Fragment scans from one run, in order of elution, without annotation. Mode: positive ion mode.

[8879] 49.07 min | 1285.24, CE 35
mz,intensity
507.956,15
609.387,3
697.765,6
736.699,6
764.122,4
909.101,6
977.567,9
1026.222,4
1056.469,11
1067.869,30
1096.799,12
1151.225,10
1152.722,7
1186.775,13
1196.272,100
1220.519,13
1258.089,6
1266.994,12

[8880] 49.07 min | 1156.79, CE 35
mz,intensity
416.277,27
477.014,40
548.317,28
709.496,41
749.591,62
807.547,31
1025.296,100
1072.707,54
1102.534,69
1124.918,39
1138.538,44
1143.627,56

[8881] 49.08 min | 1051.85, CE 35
mz,intensity
456.150,32
540.646,21
782.793,100
906.169,80
921.636,16
980.993,27
1007.877,34
1014.427,64
1015.609,19
1029.091,23

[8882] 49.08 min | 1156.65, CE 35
mz,intensity
461.548,30
569.438,24
737.919,26
845.768,18
917.355,19
928.590,28
981.357,38
984.138,100
1024.928,80
1036.620,19
1039.977,26
1043.602,62
1051.545,24
1095.784,60
1121.866,17
1138.915,42
1141.363,13

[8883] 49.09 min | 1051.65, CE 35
mz,intensity
334.007,24
588.542,30
611.378,46
870.282,35
938.397,38
952.655,56
989.128,27
1001.768,48
1015.666,30
1023.609,13
1025.757,100
1033.552,22
1035.391,13

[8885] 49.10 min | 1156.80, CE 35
mz,intensity
527.247,30
581.232,41
633.025,64
716.474,44
731.468,28
758.629,22
799.337,22
819.452,52
862.558,28
888.848,100
915.139,70
963.571,25
976.955,54
1031.456,73
1038.626,67
1045.316,59
1106.372,52
1117.465,60
1136.502,81
1138.443,36
1139.911,30
1141.355,30

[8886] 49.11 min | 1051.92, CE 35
mz,intensity
277.015,20
491.387,10
517.564,13
614.909,13
784.595,100
812.590,18
847.616,34
940.013,89
1006.386,31
1033.552,47
1036.037,66
1046.811,11

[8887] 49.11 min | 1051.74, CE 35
mz,intensity
448.005,30
671.925,65
694.581,47
838.893,31
922.508,100
1024.241,40
1034.715,16

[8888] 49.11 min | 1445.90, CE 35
mz,intensity
1095.071,17
1151.790,20
1235.124,17
1238.707,13
1264.707,23
1283.393,31
1287.835,19
1350.409,16
1359.700,17
1381.899,14
1383.257,22
1390.233,21
1406.061,40
1407.040,18
1412.816,18
1413.555,19
1414.379,19
1416.355,100
1418.237,23
1420.336,13
1424.254,43
1426.865,25

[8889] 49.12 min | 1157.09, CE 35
mz,intensity
412.479,18
439.415,20
529.824,12
640.944,22
675.798,9
682.272,22
710.580,8
738.475,41
1004.220,20
1043.747,56
1044.737,14
1057.604,19
1074.756,20
1081.976,68
1092.051,42
1100.993,100
1130.548,69
1133.401,27

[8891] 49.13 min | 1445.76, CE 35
mz,intensity
898.849,16
1094.828,31
1151.749,35
1205.525,20
1280.955,13
1287.913,100
1308.077,21
1335.289,13
1367.554,16
1380.388,26
1383.071,33
1386.329,15
1390.183,14
1391.533,16
1406.202,59
1407.042,16
1416.456,69
1418.933,23
1420.130,24
1424.571,43
1426.136,16
1428.343,37

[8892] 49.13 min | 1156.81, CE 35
mz,intensity
534.177,50
547.781,30
567.007,67
584.333,49
682.533,92
793.754,61
896.411,36
918.432,100
1025.411,34
1028.321,19
1138.635,93

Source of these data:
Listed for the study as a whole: food metagenome, blank sample
Mass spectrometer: LTQ-FT (Thermo Fisher Scientific)
Sample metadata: food: Yogurt; organism: food metagenome
Title: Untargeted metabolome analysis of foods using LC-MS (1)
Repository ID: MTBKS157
